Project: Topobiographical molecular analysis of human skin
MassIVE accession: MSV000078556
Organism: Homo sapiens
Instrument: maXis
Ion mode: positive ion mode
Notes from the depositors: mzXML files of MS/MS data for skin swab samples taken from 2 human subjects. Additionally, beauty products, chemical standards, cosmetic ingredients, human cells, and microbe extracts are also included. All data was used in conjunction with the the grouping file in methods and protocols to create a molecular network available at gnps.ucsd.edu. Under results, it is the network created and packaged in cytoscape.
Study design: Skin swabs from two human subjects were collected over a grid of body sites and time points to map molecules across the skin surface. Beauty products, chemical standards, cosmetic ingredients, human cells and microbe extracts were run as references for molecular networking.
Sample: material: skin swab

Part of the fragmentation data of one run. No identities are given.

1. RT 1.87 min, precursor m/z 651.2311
strong (>30%): 337.1031
medium (5-30%): 338.1060 291.0798 387.1116 351.1107 350.0200 357.7957 248.1279 309.1809 366.1397 105.0327 505.5651 558.1344 648.6223 196.0735 227.0871 264.0949 479.0775
weak (<5%): 209.0425 227.1094 303.1142 630.5621

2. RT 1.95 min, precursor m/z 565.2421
strong (>30%): 365.1328
medium (5-30%): 366.1366 225.1098 243.1136 337.1028 291.0934 198.0887 487.5964 510.0094 361.1052 279.1463 133.0646 224.0994 257.0380 268.2109 203.0667 267.1537 431.6620 462.2054 540.2486 193.0425 217.0749

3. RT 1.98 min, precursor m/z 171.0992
strong (>30%): 171.0982 141.0534
medium (5-30%): 169.0474 125.0601 109.0261 142.0565 151.0392
weak (<5%): 126.0271 155.1058 151.0772 123.0465 159.0308 139.0393 103.0394 111.0089 123.0801 127.0722 136.0441 95.0494 97.1034 107.0472 99.0071

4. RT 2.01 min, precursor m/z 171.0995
strong (>30%): 171.0981
medium (5-30%): 169.0489 141.0542 142.0563 126.0292
weak (<5%): 109.0278 111.0051 151.0715 151.0381 111.0409 121.0526 150.0648 169.0857 122.0621 127.0374 107.0884 111.0813 112.0451 155.0348 110.0307 130.0477 125.0548

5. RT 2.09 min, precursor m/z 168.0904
strong (>30%): 149.1164 168.0901 131.1056
medium (5-30%): 141.0534 126.0325 111.0076 155.0327 111.0791 139.0738 117.0883 150.1213 109.0642 126.9534 107.0842 134.0548 117.9330 125.0577 132.0596 134.0364 115.0555 91.0472 121.0450

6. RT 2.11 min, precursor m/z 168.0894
strong (>30%): 149.1169 168.0901
medium (5-30%): 111.0072 131.1046 141.0527 121.0483 132.1099 125.0943 130.0114 150.1195 155.0123 111.0719 122.0357 156.0686 105.0694 112.0451 123.0745 148.0736 166.0832 97.0015 109.0268 128.0557

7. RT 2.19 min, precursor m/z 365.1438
strong (>30%): 167.0706 185.0784 243.0958
medium (5-30%): 177.0969 166.0950 171.0962 197.0101 290.0801 215.1372 123.0425 254.0410 347.1322 107.0472 169.0650 260.0974 294.1679 341.1427 342.1018 351.0921 125.0574 134.0295 175.0839

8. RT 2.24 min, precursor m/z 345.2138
strong (>30%): 163.0748 185.0794 105.0326
medium (5-30%): 125.0599 214.1159 164.0772 110.0366 139.0369 153.0548 123.0406 246.1426 215.0671 187.1030 343.2158 154.0608 282.1787 328.1890 186.0842 229.1220 186.1196 263.0878 106.0377

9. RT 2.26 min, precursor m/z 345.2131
strong (>30%): 163.0739 185.0804 105.0323
medium (5-30%): 164.0777 327.1992 345.2128 153.0532 215.1008 154.0626 211.0724 214.1205 311.1263 106.0360 209.0790 133.0874 343.2054 166.0847 298.0851 253.0864 140.0406 167.1034 186.0803

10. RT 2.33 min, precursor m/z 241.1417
strong (>30%): 241.1397
medium (5-30%): 197.1278 113.0602 132.1013 239.1219 95.0824 116.0664 170.0565 181.1253 220.0524 125.0610 141.0567 139.0707 159.0659 223.0946 120.0453 147.0817 171.1160 177.0818 205.1203 215.1343 99.0783

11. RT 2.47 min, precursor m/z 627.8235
strong (>30%): 627.8186 365.1335 283.1497
medium (5-30%): 265.1404 333.6806 284.1577 390.2184 352.1745 367.1750 404.2302 366.1966 281.1451 353.1624 468.1912 579.2996 267.1484 411.7138 337.1904 217.1216 311.1472 542.5334 127.0878

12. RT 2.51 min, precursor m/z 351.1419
strong (>30%): 351.1393
medium (5-30%): 209.0762 127.0856 139.0613 230.0401 107.0493 144.0999 332.2162 334.1650 192.1045 314.1332 143.1064 108.0534 124.9854 153.0581 201.0320 250.0761 259.1076 313.1298 313.1720 241.0730 349.2384

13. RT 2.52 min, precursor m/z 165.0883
strong (>30%): 105.0324 163.0748 165.0866
medium (5-30%): 106.0355 120.0780 149.0582 163.1099 122.0621 139.9866 144.0593 149.0169 137.0943 121.0975 123.0393 137.0578 117.0882 148.1010 91.0378 95.0824 115.0555 145.0298 149.0933

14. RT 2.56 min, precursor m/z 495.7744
strong (>30%): 495.7687 271.0950 443.2500
medium (5-30%): 443.7452 251.1292 287.1490 420.7403 429.7534 267.1503 487.2535 137.0585 205.1171 273.1099 315.1549 494.2368 295.1519 225.0816 292.1017 304.1715 419.1513 493.7393 444.2572

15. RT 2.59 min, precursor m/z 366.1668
strong (>30%): 234.1223
medium (5-30%): 150.0645 235.1217 364.2021 259.1491
weak (<5%): 349.3693 141.0258 151.0674 261.1533 279.1429 350.2208 165.0742 181.0315 273.1400 94.0461 148.0452 178.0559 223.9208 265.1492 348.1663 364.1516 126.9444

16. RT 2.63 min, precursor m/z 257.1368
strong (>30%): 257.1339
medium (5-30%): 223.1337 162.0358 156.0760 111.0799 107.0472 123.1120 163.1168 223.1033 224.1022 190.0899 210.0843 141.0895 190.0350 131.0847 203.1573 205.0819 207.1383 215.0321 242.1070 93.0692 161.0074

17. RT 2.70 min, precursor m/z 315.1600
strong (>30%): 149.0589 105.0328 279.1376 177.0917 120.0803 313.1543
medium (5-30%): 295.1285 150.0623 211.0719 151.0410 155.1029 170.0486 273.0421 315.1643 238.0920 296.1385 124.0823 283.1611 165.0537 103.0531 127.0385 166.0843

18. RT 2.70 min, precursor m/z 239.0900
strong (>30%): 239.0879
medium (5-30%): 219.0989 120.0807 163.0757 115.0533 192.1015 159.0797
weak (<5%): 166.0820 205.1201 220.0983 195.1337 189.0922 237.1119 119.0866 237.1477 223.1414 151.0747 179.1213 109.0642 181.0502 194.1241 201.0880

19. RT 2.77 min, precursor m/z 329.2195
strong (>30%): 329.2163 149.0593
medium (5-30%): 327.2110 312.1893 158.0914 119.0489 211.0681 270.1646 125.0609 105.0327 179.0537 165.0664 327.0838 153.0900 327.1401 189.1262 237.0889 112.0808 122.0378 131.0813 183.0379 317.0494

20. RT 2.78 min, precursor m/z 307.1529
strong (>30%): 307.1493
medium (5-30%): 305.1317 201.1144 245.1367 125.0987 207.0630 211.0883 237.0460 287.1245 208.0691 210.8775 223.0291 233.1593 110.9806 217.0835 219.1329 253.1353 101.0570 130.9743 147.1153 149.0629 153.0226

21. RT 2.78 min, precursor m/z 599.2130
strong (>30%): 599.2076
medium (5-30%): 283.1519 337.1017 183.0648 205.0467 323.1483 417.1586 234.0739 435.1640 287.0942 442.6521 303.0483 338.1090 121.0274 168.1097 365.1301 597.2447 157.0611 257.1143 264.1037 273.0183 288.1125

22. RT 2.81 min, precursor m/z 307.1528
strong (>30%): 307.1499
medium (5-30%): 305.1374 194.1239 181.0496 133.1012 270.0796 151.0258 195.1058 241.0790 278.0477 165.1277 224.0456 262.0793 115.0511 153.0927 177.0968 103.0534 251.1554 109.0600 122.9025 153.1234 167.1419

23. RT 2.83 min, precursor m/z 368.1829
strong (>30%): 366.1368 236.1383
medium (5-30%): 365.1339 368.1837 218.1291 259.0818 237.1460 200.0718 308.0980 318.0770 183.0486 235.0933 121.0634 127.0721 133.1035 137.0965 345.1161 137.0546 158.1168 185.1284 244.1074 281.1327

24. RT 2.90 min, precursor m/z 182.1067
strong (>30%): 163.1321 182.1052
medium (5-30%): 107.0691 164.1347 154.0728
weak (<5%): 129.0208 131.0365

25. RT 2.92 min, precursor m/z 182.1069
strong (>30%): 163.1322 182.1047
medium (5-30%): 107.0694 164.1354
weak (<5%): 154.0752 101.0945

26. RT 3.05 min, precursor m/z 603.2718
strong (>30%): 415.1619 227.0575 245.0690
medium (5-30%): 209.0477 263.0788 416.1654
weak (<5%): 417.1639 228.0632 171.0320 246.0711

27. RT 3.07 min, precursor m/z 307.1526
strong (>30%): 307.1496
medium (5-30%): 305.1331 109.0642
weak (<5%): 222.1021 205.0689 291.1882 123.0392 167.0726 215.0758 296.1522 201.0770 257.0634 293.7689 184.0722 205.1002 220.0669 101.0609 131.0813 165.0537 173.0972 223.0974 151.0749

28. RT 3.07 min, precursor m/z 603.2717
strong (>30%): 167.0694 265.1341 227.0581 209.0802 365.1565 415.1635 181.0494 417.1809 165.0486 211.0935 307.1556 337.0947
medium (5-30%): 175.0575 207.0623 323.1383 365.1282 321.1686 368.9792 183.1052 279.0952 223.0737 522.1721

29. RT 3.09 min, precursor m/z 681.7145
strong (>30%): 365.1338 337.1012
medium (5-30%): 366.1387 338.1045 681.7061 395.2043 367.2095 323.1372 307.1506 365.1974 367.1371 341.1447 308.1487 337.1956 381.1824 339.1479 420.1491
weak (<5%): 397.1703 679.2155 127.0766 185.1020 679.1354

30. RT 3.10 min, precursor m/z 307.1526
strong (>30%): 307.1503
medium (5-30%): 305.1360 271.1827 108.0905 224.1325 160.0930 151.0737 304.0910 121.0997
weak (<5%): 131.0517 176.0665 187.0975 241.0883 265.0974 271.0444 107.0472 161.0909 163.1157 223.1710 249.1561 251.0961 252.1053

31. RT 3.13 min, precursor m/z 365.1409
strong (>30%): 363.1721 167.0716 290.1104 165.1227 349.1961 146.0587 131.0859 107.0842 111.0414 128.0624 182.0655 182.0950 223.1282 228.0987 161.0957 204.0679 213.1326 247.1486 321.1025 149.0230 156.0785 180.1445

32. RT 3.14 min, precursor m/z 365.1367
strong (>30%): 365.1345
weak (<5%): 243.0968 363.1389 251.0900 167.0759 363.1761 121.0661 123.0469 221.1091 115.0342 179.0708 276.0921 109.0663 129.0227 147.0776 173.1479 195.1188 109.0996 283.0817 319.1000 329.1528 333.1047

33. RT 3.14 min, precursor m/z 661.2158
strong (>30%): 181.0469 365.1329 319.1158
medium (5-30%): 301.1053 343.1003 177.0530 320.1198 331.1120 153.0545 273.1119 350.1317 179.0655 209.0812 302.1127 199.0604 182.0498 337.1044 320.6860 503.1274 132.0780 253.1925 576.0683

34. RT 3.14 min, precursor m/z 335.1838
strong (>30%): 335.1826
medium (5-30%): 149.0589 333.1705 301.1583 181.0477 259.0980 150.0608 273.1088 309.1635 166.0284 180.0966 152.0440 181.1199 202.0622 234.9845 296.7240 96.0542 121.1041 133.1013 186.1253 187.1139 211.0769

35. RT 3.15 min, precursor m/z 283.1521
strong (>30%): 283.1500 253.0861
medium (5-30%): 254.0903 281.1349 225.0852 265.1462 269.1352 191.1028 165.0702 183.0979 209.1142 281.1638
weak (<5%): 227.1236 181.0701 91.0548 149.0946 137.0980 237.1870 163.1099 201.0940 238.0587 133.1022

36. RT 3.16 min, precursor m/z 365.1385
strong (>30%): 365.1355
medium (5-30%): 248.1379 363.1816
weak (<5%): 193.0812 167.0682 291.1671 243.0973 333.1312 163.0726 243.1208 284.1511 307.1636 121.0633 176.1035 328.1773 125.0031 244.1107 349.1985 147.1154 150.0613 155.1040 197.0547

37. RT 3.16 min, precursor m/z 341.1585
strong (>30%): 163.0736 105.0322 341.1557
medium (5-30%): 339.1752 267.1542 164.0781 127.0780 173.0537 181.0484 326.1060 107.0493 139.0824 176.1035 302.0733 339.2047 151.1040 216.0275 153.1024 188.1188 289.1293 123.0814 125.0913

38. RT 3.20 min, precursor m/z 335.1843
strong (>30%): 335.1844 150.0612
medium (5-30%): 175.0733 206.1122 333.1647 300.6718 199.0214 96.0911 97.0641 253.0595 133.1024 149.0983 245.1211 101.0590 121.0624 205.1271 272.9330 130.0703 175.1154 281.1460 107.0451 155.1410

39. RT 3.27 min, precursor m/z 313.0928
strong (>30%): 149.0582
medium (5-30%): 151.0385 105.0331 177.0891 311.1794 211.0776 150.0630 297.1483 213.0899 176.1139 279.1297 311.1446 127.1124 243.1113 209.1126 165.0664 261.1810 283.0894 293.1796 106.0362 267.1693 121.0987

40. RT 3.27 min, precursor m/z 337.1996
strong (>30%): 337.1976
medium (5-30%): 335.1795 99.0434 223.1300 247.1079 91.0585 117.0537 283.1563 253.0847 97.9987 208.0949 238.0387 319.1850 111.0078 116.0663 155.0568 233.1076 301.9866 303.1867 103.0534 129.0723 207.0923

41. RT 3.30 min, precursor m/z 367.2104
strong (>30%): 365.1331 367.2076
medium (5-30%): 251.1238 365.1919 309.1659 243.0951 252.1237 365.2330
weak (<5%): 291.1563 293.1393 341.1289 287.1481 195.0991 223.0902 265.1407 349.1996 181.0519

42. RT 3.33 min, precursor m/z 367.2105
strong (>30%): 365.1347 367.2076
medium (5-30%): 365.1921 309.1693 251.1218 347.1801
weak (<5%): 252.1232 350.2089 243.0926 293.1368 226.1216 322.1256 341.1350 349.1601 118.0366 185.1202

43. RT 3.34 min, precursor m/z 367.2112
strong (>30%): 365.1339 367.2072
medium (5-30%): 251.1240 365.1921 309.1725 293.1364
weak (<5%): 252.1291 133.0599 217.1216 199.0298 99.0485 162.0180 103.0514 207.0981

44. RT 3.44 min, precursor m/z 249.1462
strong (>30%): 249.1443
medium (5-30%): 195.0724
weak (<5%): 233.0742 228.0960 203.0920 176.0796 130.0742 206.1663 207.0608 211.0622 127.0721 180.0830 232.0799 133.1057 148.0863 247.1253 121.1040 124.0048 189.1316 193.0092 197.0461 208.1436

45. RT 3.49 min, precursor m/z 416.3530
strong (>30%): 416.3495
medium (5-30%): 401.2127 98.0964 135.0394 183.0970 377.2643 217.1435 253.1964 211.1287
weak (<5%): 282.1503 314.1964 95.0842 221.0945 223.1417 296.0735 125.0637 209.1102 301.2133 299.1225 339.1221 383.2101 100.0741

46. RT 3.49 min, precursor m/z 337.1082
strong (>30%): 335.1826 335.1521
medium (5-30%): 117.0687 179.0733 95.0500 260.1293 227.1167 236.1652 166.0744 226.1127 251.0929 255.1765 97.1033 125.0920 165.1047 248.1403 256.1111 287.0875 299.0743 320.1697 151.1113 183.1051

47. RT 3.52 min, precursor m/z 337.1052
strong (>30%): 337.1024
medium (5-30%): 335.1822
weak (<5%): 261.1564 165.0562 294.2154 243.1733 116.0599 199.1476 234.1135 285.1168 111.0832 247.0796 301.1772 123.0833 127.1079 181.0849 201.0938 259.1185 112.0871 129.0723 147.0406 188.0423

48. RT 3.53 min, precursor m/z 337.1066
strong (>30%): 337.1036
medium (5-30%): 335.1451 335.1808 191.1081 109.0656
weak (<5%): 264.1884 252.0957 141.0871 163.0746 193.0949 258.2472 181.0863 183.1347 199.0971 275.2204 168.1071 218.0453 110.9743 121.0963 123.0767 133.0939 165.0869

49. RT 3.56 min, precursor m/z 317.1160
strong (>30%): 317.1136 149.0588
medium (5-30%): 105.0337 177.0924 150.0616 315.1754 107.0473 178.0903 291.0381 176.0295 185.0310 249.0795 106.0370 231.0159 285.2067 155.1014 229.0519 98.9723 161.1310 279.1993 201.0065 220.8965

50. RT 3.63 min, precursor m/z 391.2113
strong (>30%): 391.2085 359.1489
medium (5-30%): 217.1384 313.1037 327.1207 251.0441 153.0517 373.1765 339.1103 309.1037 287.0874 371.1414 245.1350 389.1988 263.0941 237.0444 375.2417 140.1064 226.0947 181.0884 205.0793 294.0801

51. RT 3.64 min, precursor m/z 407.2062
strong (>30%): 407.2015
medium (5-30%): 251.1227 405.1913 373.2424 185.1094 373.1798 227.1322 405.2301 235.1264 139.1127 329.2186 391.2135 193.1639 193.0479 231.1811 307.1481 322.1791 323.1362 141.0847 167.1033 250.0197 373.0997

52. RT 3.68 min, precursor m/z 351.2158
strong (>30%): 351.2132
medium (5-30%): 349.1963
weak (<5%): 335.1737 213.1035 143.1070 333.1985 282.1184 307.2645 214.0972 291.9757 178.0850 183.0993 195.0974 206.1293 299.2050 172.2203 222.1036 127.0788 133.1012 193.0976 207.1438 213.0832

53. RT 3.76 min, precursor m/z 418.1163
strong (>30%): 222.0544
medium (5-30%): 200.0734 240.0621 328.0872 217.0971
weak (<5%): 237.0579 256.0308 201.0762 91.0540 155.0142 329.0826 181.0513 274.0401

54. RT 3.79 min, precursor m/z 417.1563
strong (>30%): 191.0690 181.0474
medium (5-30%): 401.2136 235.0960 236.0980 385.1302 153.0489 167.0690 399.2017 200.0710 222.0522 205.0836 217.0819 263.0926 163.0696 219.0998 233.0800 201.0733 193.0883 357.1301 131.0505 151.0380

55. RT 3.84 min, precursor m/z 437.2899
strong (>30%): 437.2852
medium (5-30%): 435.2401 252.0578 251.1565 123.0414 421.1560 195.1030 130.0793 421.3519 186.1252 262.1436 402.1941 177.0491 372.1134 131.0881 139.1081 141.0517 224.8975 295.1505 329.0888 247.1204 350.2541

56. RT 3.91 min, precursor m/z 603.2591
strong (>30%): 365.1350 366.1364
medium (5-30%): 261.1079 193.1189 408.9205 367.1360
weak (<5%): 477.1211 214.1264 388.1644 97.0622 184.0614 240.1292 243.1207 398.2011 197.0099 235.0972 363.1741 387.1415 391.1077 486.9685 601.3319 177.1259

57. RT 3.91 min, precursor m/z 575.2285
strong (>30%): 337.1037 338.1060
medium (5-30%): 365.1375 261.1072 123.0414 523.3137 383.1552 262.1108 336.1886 522.3401 379.2386 319.1247 296.1933 123.0833 124.9898 206.0865 261.1629 438.6749 559.2573 95.0881 138.0596 146.0923

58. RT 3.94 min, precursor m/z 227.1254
strong (>30%): 227.1236
medium (5-30%): 151.1089 145.9265 149.0594 165.1248 105.0306 155.0631 194.1240 156.0636 163.9409 207.1413 209.1289 137.0965 149.0981 164.9030 195.0503 173.0484 152.1175 178.1196 225.1395 141.0187 146.0587

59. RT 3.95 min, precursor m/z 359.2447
strong (>30%): 163.0738
medium (5-30%): 105.0335 164.0777 199.1309 241.1583 339.1772 131.0449 125.1037 193.1598 334.1722 143.1063 303.1591 325.1767 327.2142 157.0861 269.0776 185.1176 259.1235 261.1115 311.1276 198.0662 235.1703

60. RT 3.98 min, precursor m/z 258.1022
strong (>30%): 163.0744 105.0326 258.1009 239.1266
medium (5-30%): 164.0773 240.1299 106.0366
weak (<5%): 215.0224 179.0001
